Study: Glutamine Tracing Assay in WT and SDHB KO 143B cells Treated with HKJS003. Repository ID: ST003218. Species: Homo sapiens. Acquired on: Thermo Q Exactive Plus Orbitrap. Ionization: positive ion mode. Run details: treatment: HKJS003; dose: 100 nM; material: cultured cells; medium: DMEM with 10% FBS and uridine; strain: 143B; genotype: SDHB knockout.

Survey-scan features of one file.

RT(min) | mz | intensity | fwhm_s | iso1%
3.50 | 203.139 | 4.6e4 | 31 | -
3.50 | 74.099 | 3.9e4 | 13 | -
3.50 | 131.156 | 3.2e4 | 61 | -
3.53 | 176.038 | 1.0e5 | 22 | -
3.53 | 188.092 | 7.6e4 | 16 | -
3.53 | 193.108 | 4.3e4 | 18 | -
3.53 | 120.091 | 3.4e4 | 23 | -
3.53 | 255.195 | 3.1e4 | 16 | -
3.53 | 520.333 | 3.1e4 | 23 | -
3.53 | 198.113 | 3.0e4 | 32 | -
3.53 | 206.093 | 2.8e4 | 9 | -
3.53 | 87.100 | 2.7e4 | 12 | -
3.55 | 178.115 | 9.6e4 | 34 | -
3.55 | 178.115 | 8.4e4 | 26 | -
3.55 | 145.134 | 5.3e4 | 141 | -
3.55 | 118.091 | 4.0e4 | 13 | -
3.55 | 141.139 | 3.5e4 | 108 | -
3.57 | 131.163 | 5.6e5 | 6 | -
3.57 | 114.067 | 4.9e5 | 134 | -
3.57 | 246.170 | 4.4e5 | 25 | 14
3.57 | 170.118 | 5.5e4 | 64 | -
3.57 | 494.082 | 5.4e4 | 39 | -
3.57 | 280.162 | 3.1e4 | 16 | -
3.57 | 122.085 | 2.6e4 | 20 | -
3.60 | 121.040 | 2.9e5 | 7 | -
3.60 | 196.133 | 7.4e4 | 63 | -
3.60 | 500.090 | 4.1e4 | 36 | -
3.60 | 178.133 | 3.7e4 | 53 | -
3.60 | 141.066 | 3.1e4 | 41 | -
3.60 | 480.103 | 2.7e4 | 6 | -
3.62 | 105.045 | 8.7e4 | 20 | -
3.62 | 222.149 | 3.1e4 | 12 | -
3.62 | 197.103 | 2.7e4 | 7 | -
3.65 | 195.138 | 3.8e4 | 55 | -
3.67 | 154.086 | 8.9e4 | 23 | -
3.67 | 178.129 | 6.1e4 | 54 | -
3.67 | 153.077 | 4.7e4 | 28 | -
3.67 | 222.112 | 3.7e4 | 17 | -
3.70 | 121.040 | 4.9e5 | 6 | 9
3.70 | 252.109 | 1.1e5 | 22 | -
3.70 | 85.077 | 4.5e4 | 114 | -
3.70 | 83.086 | 3.8e4 | 41 | -
3.70 | 93.045 | 3.7e4 | 15 | -
3.70 | 221.074 | 3.1e4 | 54 | -
3.70 | 146.060 | 2.9e4 | 7 | -
3.70 | 213.148 | 2.7e4 | 39 | -
3.72 | 139.050 | 4.1e5 | 22 | 8
3.72 | 115.123 | 4.2e4 | 80 | -
3.72 | 494.566 | 2.8e4 | 15 | -
3.72 | 139.988 | 2.6e4 | 29 | -
3.72 | 237.185 | 2.6e4 | 10 | -
3.75 | 134.060 | 5.0e5 | 6 | -
3.75 | 91.055 | 2.2e5 | 23 | -
3.75 | 522.597 | 8.4e4 | 119 | -
3.75 | 139.087 | 6.8e4 | 58 | -
3.75 | 436.342 | 4.6e4 | 42 | -
3.75 | 132.166 | 3.6e4 | 92 | -
3.75 | 188.129 | 2.8e4 | 10 | -
3.75 | 115.070 | 2.6e4 | 12 | -
3.77 | 120.056 | 1.1e5 | 13 | -
3.77 | 576.466 | 3.4e4 | 50 | -
3.77 | 136.112 | 3.1e4 | 20 | -
3.77 | 185.128 | 2.8e4 | 31 | -
3.79 | 230.248 | 1.3e5 | 28 | -
3.79 | 135.063 | 1.0e5 | 7 | -
3.79 | 190.032 | 4.1e4 | 118 | -
3.79 | 533.443 | 3.7e4 | 112 | -
3.79 | 306.300 | 3.5e4 | 22 | -
3.79 | 314.269 | 2.7e4 | 23 | -
3.79 | 343.131 | 2.6e4 | 20 | -
3.82 | 150.055 | 5.5e5 | 6 | -
3.82 | 105.045 | 9.8e4 | 19 | -
3.82 | 263.133 | 6.9e4 | 20 | -
3.82 | 170.093 | 6.3e4 | 16 | -
3.82 | 289.274 | 4.4e4 | 80 | -
3.82 | 536.166 | 3.7e4 | 20 | -
3.82 | 473.305 | 3.4e4 | 26 | -
3.82 | 182.165 | 3.0e4 | 22 | -
3.82 | 154.075 | 2.9e4 | 13 | -
3.84 | 265.108 | 6.5e4 | 17 | -
3.84 | 708.511 | 4.3e4 | 118 | -
3.84 | 118.091 | 4.0e4 | 35 | -
3.84 | 188.110 | 3.4e4 | 51 | -
3.84 | 146.027 | 2.9e4 | 10 | -
3.87 | 146.980 | 4.1e5 | 6 | -
3.87 | 124.076 | 3.7e5 | 15 | -
3.87 | 196.078 | 3.4e5 | 15 | -
3.87 | 274.055 | 1.9e5 | 13 | -
3.87 | 229.155 | 1.3e5 | 31 | -
3.87 | 193.098 | 6.7e4 | 10 | -
3.87 | 137.071 | 6.4e4 | 36 | -
3.87 | 94.046 | 6.0e4 | 22 | -
3.87 | 244.154 | 5.8e4 | 28 | -
3.87 | 106.065 | 5.7e4 | 16 | -
3.87 | 523.601 | 4.3e4 | 93 | -
3.87 | 273.059 | 4.1e4 | 9 | -
3.87 | 163.123 | 3.9e4 | 55 | -
3.87 | 326.207 | 3.7e4 | 61 | -
3.87 | 160.901 | 3.7e4 | 15 | -
3.87 | 326.378 | 3.2e4 | 17 | -
3.87 | 181.122 | 3.0e4 | 32 | -
3.87 | 241.180 | 2.8e4 | 33 | -
3.87 | 678.479 | 2.7e4 | 42 | -
3.89 | 131.163 | 6.0e5 | 23 | -
3.89 | 347.141 | 1.5e5 | 10 | -
3.89 | 144.928 | 1.4e5 | 61 | -
3.89 | 118.065 | 9.8e4 | 20 | -
3.89 | 195.081 | 9.6e4 | 16 | -
3.89 | 527.435 | 4.9e4 | 67 | -
3.89 | 246.152 | 3.9e4 | 71 | -
3.89 | 556.442 | 3.9e4 | 51 | -
3.89 | 106.087 | 3.7e4 | 83 | -
3.89 | 122.085 | 3.7e4 | 58 | -
3.89 | 340.394 | 3.4e4 | 19 | -
3.89 | 84.045 | 3.4e4 | 75 | -
3.89 | 164.107 | 3.4e4 | 44 | -
3.91 | 114.067 | 5.3e5 | 12 | -
3.91 | 171.078 | 2.5e5 | 16 | -
3.91 | 170.096 | 1.9e5 | 12 | -
3.91 | 113.071 | 9.0e4 | 36 | -
3.91 | 180.102 | 4.3e4 | 81 | -
3.91 | 154.061 | 3.7e4 | 17 | -
3.91 | 245.150 | 3.0e4 | 32 | -
3.91 | 363.310 | 3.0e4 | 26 | -
3.91 | 142.098 | 2.7e4 | 22 | -
3.94 | 122.060 | 5.6e4 | 20 | -
3.94 | 107.967 | 5.3e4 | 102 | -
3.94 | 206.118 | 4.5e4 | 47 | -
3.94 | 105.063 | 4.0e4 | 128 | -
3.94 | 508.342 | 3.6e4 | 48 | -
3.94 | 319.284 | 3.3e4 | 69 | -
3.96 | 167.082 | 5.9e4 | 25 | -
3.96 | 126.055 | 4.5e4 | 39 | -
3.96 | 512.416 | 3.9e4 | 87 | -
3.96 | 186.076 | 3.8e4 | 12 | -
3.96 | 907.260 | 2.8e4 | 26 | -
3.96 | 117.067 | 2.7e4 | 12 | -
3.99 | 162.055 | 1.4e5 | 15 | -
3.99 | 151.062 | 1.1e5 | 19 | -
3.99 | 283.103 | 5.7e4 | 23 | -
3.99 | 240.102 | 4.6e4 | 16 | -
3.99 | 305.086 | 4.3e4 | 19 | -
3.99 | 590.426 | 3.8e4 | 33 | -
3.99 | 118.092 | 3.6e4 | 9 | -
3.99 | 89.060 | 3.4e4 | 33 | -
3.99 | 195.138 | 3.4e4 | 35 | -
3.99 | 78.956 | 3.3e4 | 39 | -
3.99 | 759.572 | 3.1e4 | 23 | -
4.01 | 132.056 | 7.7e4 | 138 | -
4.01 | 301.156 | 4.1e4 | 16 | -
4.01 | 118.082 | 4.0e4 | 6 | -
4.01 | 234.149 | 3.5e4 | 17 | -
4.01 | 537.395 | 3.5e4 | 26 | -
4.01 | 100.051 | 3.3e4 | 26 | -
4.01 | 255.195 | 3.3e4 | 23 | -
4.01 | 169.061 | 3.2e4 | 20 | -
4.01 | 168.139 | 3.1e4 | 7 | -
4.01 | 133.080 | 3.0e4 | 10 | -
4.01 | 343.132 | 2.7e4 | 13 | -
4.04 | 155.154 | 7.6e4 | 154 | -
4.04 | 439.382 | 4.7e4 | 124 | -
4.04 | 130.164 | 4.7e4 | 15 | -
4.04 | 236.073 | 4.5e4 | 28 | -
4.04 | 385.178 | 4.2e4 | 47 | -
4.04 | 119.086 | 4.1e4 | 64 | -
4.04 | 634.453 | 3.9e4 | 54 | -
4.04 | 373.121 | 3.3e4 | 19 | -
4.04 | 139.988 | 3.2e4 | 17 | -
4.04 | 502.374 | 3.0e4 | 17 | -
4.04 | 154.123 | 2.6e4 | 13 | -
4.06 | 150.113 | 5.0e5 | 20 | 9
4.06 | 371.163 | 5.7e4 | 57 | -
4.06 | 768.588 | 4.9e4 | 19 | -
4.06 | 114.055 | 3.4e4 | 16 | -
4.06 | 571.461 | 3.4e4 | 20 | -
4.06 | 177.139 | 3.3e4 | 16 | -
4.06 | 233.151 | 3.3e4 | 26 | -
4.06 | 251.200 | 3.0e4 | 20 | -
4.06 | 105.074 | 2.8e4 | 23 | -
4.08 | 156.999 | 1.7e5 | 13 | -
4.08 | 85.029 | 7.4e4 | 23 | -
4.08 | 357.147 | 6.8e4 | 70 | -
4.08 | 178.980 | 3.8e4 | 10 | -
4.11 | 269.161 | 9.7e4 | 23 | -
4.11 | 228.196 | 3.8e4 | 23 | -
4.11 | 312.130 | 3.4e4 | 16 | -
4.11 | 89.073 | 2.9e4 | 9 | -
4.11 | 152.017 | 2.8e4 | 23 | -
4.11 | 226.180 | 2.6e4 | 19 | -
4.13 | 83.061 | 5.3e5 | 45 | -
4.13 | 113.035 | 8.9e4 | 13 | -
4.13 | 167.154 | 6.8e4 | 7 | -
4.13 | 158.165 | 3.1e4 | 19 | -
4.13 | 238.012 | 2.8e4 | 7 | -
4.16 | 198.007 | 8.6e4 | 106 | -
4.16 | 398.174 | 4.7e4 | 39 | -
4.16 | 130.164 | 4.2e4 | 7 | -
4.16 | 232.168 | 3.8e4 | 58 | -
4.16 | 813.683 | 3.3e4 | 16 | -
4.16 | 300.290 | 3.3e4 | 28 | -
4.18 | 128.954 | 4.0e5 | 63 | -
4.18 | 157.097 | 6.8e4 | 54 | -
4.18 | 212.033 | 3.3e4 | 54 | -
4.18 | 147.169 | 3.3e4 | 28 | -
4.18 | 75.094 | 2.9e4 | 16 | -
4.21 | 84.064 | 3.1e4 | 51 | -
4.21 | 201.160 | 3.0e4 | 17 | -
4.23 | 114.067 | 4.7e5 | 15 | -
4.23 | 289.033 | 4.1e4 | 15 | -
4.23 | 150.092 | 3.1e4 | 31 | -
4.23 | 520.333 | 2.8e4 | 15 | -
4.25 | 269.101 | 4.4e5 | 15 | 7
4.25 | 251.077 | 2.0e5 | 12 | -
4.25 | 172.043 | 7.9e4 | 25 | -
4.25 | 118.091 | 4.5e4 | 9 | -
4.25 | 286.238 | 3.7e4 | 119 | -
4.25 | 479.192 | 3.1e4 | 10 | -
4.25 | 234.185 | 3.0e4 | 10 | -
4.25 | 704.578 | 3.0e4 | 9 | -
4.25 | 210.113 | 2.8e4 | 20 | -
4.25 | 296.135 | 2.8e4 | 9 | -
4.25 | 363.311 | 2.7e4 | 7 | -
4.28 | 137.046 | 2.4e5 | 15 | -
4.28 | 272.092 | 1.4e5 | 16 | -
4.28 | 273.059 | 1.1e5 | 13 | -
4.28 | 197.129 | 1.0e5 | 22 | -
4.28 | 105.045 | 8.5e4 | 13 | -
4.28 | 266.080 | 6.9e4 | 10 | -
4.28 | 139.018 | 5.3e4 | 46 | -
4.28 | 489.213 | 5.1e4 | 12 | -
4.28 | 158.081 | 3.8e4 | 41 | -
4.30 | 610.184 | 4.2e4 | 22 | -
4.30 | 241.979 | 3.1e4 | 7 | -
4.33 | 267.173 | 2.3e5 | 23 | -
4.33 | 192.986 | 3.8e4 | 12 | -
4.33 | 126.128 | 2.9e4 | 36 | -
4.35 | 244.098 | 5.5e5 | 22 | -
4.35 | 134.027 | 2.9e5 | 16 | -
4.35 | 88.022 | 1.9e5 | 26 | -
4.35 | 257.113 | 8.4e4 | 16 | -
4.35 | 239.981 | 6.3e4 | 13 | -
4.35 | 200.237 | 5.7e4 | 36 | -
4.35 | 319.284 | 4.2e4 | 15 | -
4.35 | 131.156 | 4.1e4 | 9 | -
4.35 | 275.083 | 3.1e4 | 7 | -
4.35 | 166.065 | 2.8e4 | 17 | -
4.38 | 104.107 | 6.1e5 | 23 | -
4.38 | 219.134 | 5.8e4 | 23 | -
4.38 | 242.111 | 4.9e4 | 19 | -
4.40 | 90.055 | 4.2e5 | 9 | -
4.40 | 140.038 | 6.1e4 | 17 | -
4.40 | 405.199 | 5.9e4 | 64 | -
4.40 | 122.081 | 3.8e4 | 41 | -
4.40 | 280.091 | 3.4e4 | 10 | -
4.42 | 258.108 | 5.8e4 | 17 | -
4.42 | 213.123 | 4.9e4 | 131 | -
4.42 | 161.096 | 3.7e4 | 15 | -
4.45 | 112.051 | 2.5e5 | 14 | -
4.45 | 91.055 | 9.2e4 | 11 | -
4.45 | 220.145 | 7.2e4 | 10 | -
4.45 | 245.101 | 6.7e4 | 20 | -
4.45 | 420.332 | 6.6e4 | 55 | -
4.45 | 148.097 | 5.8e4 | 30 | -
4.45 | 109.076 | 5.8e4 | 46 | -
4.45 | 113.048 | 5.7e4 | 14 | -
4.45 | 374.250 | 4.3e4 | 39 | -
4.45 | 286.064 | 4.3e4 | 19 | -
4.45 | 483.409 | 4.0e4 | 84 | -
4.45 | 133.064 | 3.7e4 | 103 | -
4.45 | 241.180 | 3.7e4 | 17 | -
4.45 | 128.082 | 3.4e4 | 90 | -
4.45 | 268.177 | 3.2e4 | 14 | -
4.45 | 147.055 | 3.1e4 | 33 | -
4.45 | 134.081 | 2.9e4 | 17 | -
4.45 | 376.102 | 2.9e4 | 7 | -
4.47 | 258.074 | 6.1e5 | 29 | -
4.47 | 152.071 | 5.4e5 | 6 | -
4.47 | 246.114 | 2.8e5 | 22 | -
4.47 | 324.092 | 2.3e5 | 22 | -
4.47 | 260.072 | 1.9e5 | 22 | -
4.47 | 98.024 | 1.2e5 | 16 | -
4.47 | 174.113 | 1.1e5 | 26 | -
4.47 | 140.071 | 1.0e5 | 14 | -
4.47 | 323.095 | 7.8e4 | 19 | -
4.47 | 132.066 | 7.7e4 | 27 | -
4.47 | 245.118 | 7.3e4 | 17 | -
4.47 | 265.176 | 6.3e4 | 20 | -
4.47 | 475.170 | 6.2e4 | 20 | -
4.47 | 125.038 | 5.4e4 | 42 | -
4.47 | 215.158 | 5.1e4 | 39 | -
4.47 | 744.588 | 4.6e4 | 9 | -
4.47 | 166.050 | 4.4e4 | 16 | -
4.47 | 314.092 | 3.9e4 | 11 | -
4.47 | 129.068 | 3.1e4 | 42 | -
4.47 | 494.566 | 2.8e4 | 19 | -
4.50 | 461.211 | 5.1e5 | 17 | 24
4.50 | 264.082 | 4.5e5 | 27 | -
4.50 | 221.116 | 3.6e5 | 22 | -
4.50 | 505.175 | 1.5e5 | 22 | 32
4.50 | 346.073 | 1.1e5 | 16 | -
4.50 | 176.038 | 9.4e4 | 14 | -
4.50 | 160.043 | 8.2e4 | 33 | -
4.50 | 160.097 | 7.3e4 | 36 | -
4.50 | 142.086 | 6.1e4 | 30 | -
4.50 | 83.049 | 5.2e4 | 17 | -
4.50 | 556.443 | 4.8e4 | 14 | -
4.50 | 338.123 | 3.7e4 | 19 | -
4.52 | 90.055 | 6.3e5 | 14 | -
4.52 | 193.097 | 2.8e5 | 16 | 21
4.52 | 469.196 | 2.3e5 | 14 | 26
4.52 | 369.150 | 9.1e4 | 24 | -
4.52 | 492.272 | 9.0e4 | 14 | -
4.52 | 87.092 | 7.0e4 | 70 | -
4.52 | 243.097 | 4.4e4 | 19 | -
4.52 | 208.133 | 3.8e4 | 61 | -
4.52 | 217.119 | 3.5e4 | 11 | -
4.52 | 491.277 | 3.5e4 | 10 | -
4.52 | 182.056 | 3.4e4 | 13 | -
4.52 | 113.060 | 3.4e4 | 27 | -
4.52 | 136.112 | 3.2e4 | 16 | -
4.52 | 174.076 | 3.1e4 | 12 | -
4.54 | 220.129 | 5.3e5 | 22 | 9
4.54 | 100.113 | 3.9e5 | 212 | -
4.54 | 483.193 | 3.0e5 | 19 | 22
4.54 | 139.053 | 2.7e5 | 13 | -
4.54 | 447.214 | 1.6e5 | 17 | 20
4.54 | 124.076 | 1.5e5 | 17 | -
4.54 | 220.142 | 1.4e5 | 17 | -
4.54 | 220.085 | 8.1e4 | 22 | -
4.54 | 172.097 | 7.8e4 | 33 | -
4.54 | 220.154 | 7.5e4 | 24 | -
4.54 | 468.200 | 6.6e4 | 11 | -
4.54 | 100.051 | 6.2e4 | 17 | -
4.54 | 305.124 | 5.8e4 | 23 | -
4.54 | 499.167 | 5.5e4 | 19 | -
4.54 | 169.134 | 4.7e4 | 138 | -
4.54 | 576.258 | 3.6e4 | 10 | -
4.57 | 74.061 | 4.7e5 | 62 | -
4.57 | 92.037 | 2.7e5 | 357 | -
4.57 | 220.095 | 1.4e5 | 20 | -
4.57 | 110.060 | 7.7e4 | 151 | -
4.57 | 304.074 | 5.4e4 | 23 | -
4.57 | 101.071 | 4.9e4 | 62 | -
4.57 | 476.307 | 4.1e4 | 118 | -
4.57 | 108.081 | 3.6e4 | 7 | -
4.57 | 169.097 | 3.5e4 | 11 | -
4.57 | 155.082 | 3.4e4 | 11 | -
4.57 | 133.099 | 3.2e4 | 11 | -
4.57 | 228.103 | 3.2e4 | 13 | -
4.57 | 473.305 | 3.1e4 | 16 | -
4.59 | 137.059 | 3.3e5 | 14 | -
4.59 | 209.103 | 2.0e5 | 22 | -
4.59 | 126.066 | 1.6e5 | 20 | -
4.59 | 283.114 | 8.8e4 | 17 | -
4.59 | 140.050 | 7.2e4 | 13 | -
4.59 | 220.071 | 7.1e4 | 20 | -
4.59 | 98.097 | 6.6e4 | 33 | -
4.59 | 521.148 | 5.9e4 | 13 | -
4.59 | 377.326 | 4.2e4 | 29 | -
4.59 | 214.099 | 4.0e4 | 58 | -
4.59 | 590.273 | 3.6e4 | 13 | -
4.59 | 280.162 | 3.6e4 | 35 | -
4.62 | 220.109 | 5.7e5 | 17 | -
4.62 | 180.077 | 1.4e5 | 22 | -
4.62 | 220.100 | 1.1e5 | 13 | -
4.62 | 143.154 | 1.1e5 | 30 | -
4.62 | 280.056 | 1.0e5 | 26 | -
4.62 | 116.035 | 1.0e5 | 22 | -
4.62 | 259.077 | 7.5e4 | 27 | -
4.62 | 156.102 | 6.9e4 | 27 | -
4.62 | 186.124 | 5.9e4 | 26 | -
4.62 | 96.056 | 5.9e4 | 19 | -
4.62 | 130.123 | 5.0e4 | 68 | -
4.62 | 140.068 | 4.0e4 | 67 | -
4.62 | 533.444 | 3.1e4 | 6 | -
4.62 | 145.097 | 3.1e4 | 7 | -
4.62 | 152.107 | 3.0e4 | 9 | -
4.62 | 97.040 | 3.0e4 | 30 | -
4.64 | 178.053 | 1.0e5 | 21 | -
4.64 | 112.076 | 7.0e4 | 30 | -
4.64 | 124.041 | 5.9e4 | 10 | -
4.64 | 170.118 | 4.7e4 | 23 | -
4.64 | 103.087 | 4.2e4 | 131 | -
4.64 | 83.086 | 3.6e4 | 39 | -
4.66 | 115.087 | 2.2e5 | 11 | -
4.66 | 290.124 | 7.1e4 | 22 | -
4.66 | 219.077 | 6.4e4 | 10 | -
4.66 | 114.128 | 6.1e4 | 105 | -
4.66 | 143.082 | 5.9e4 | 26 | -
4.66 | 178.127 | 4.7e4 | 9 | -
4.66 | 85.077 | 4.0e4 | 11 | -
4.66 | 118.091 | 3.9e4 | 17 | -
4.66 | 319.285 | 2.9e4 | 11 | -
4.69 | 137.046 | 6.3e5 | 20 | -
4.69 | 366.152 | 1.2e5 | 10 | -
4.69 | 220.221 | 5.8e4 | 7 | -
4.69 | 114.055 | 5.7e4 | 20 | -
4.69 | 182.106 | 4.9e4 | 14 | -
4.69 | 152.057 | 4.9e4 | 9 | -
4.69 | 391.072 | 4.5e4 | 19 | -
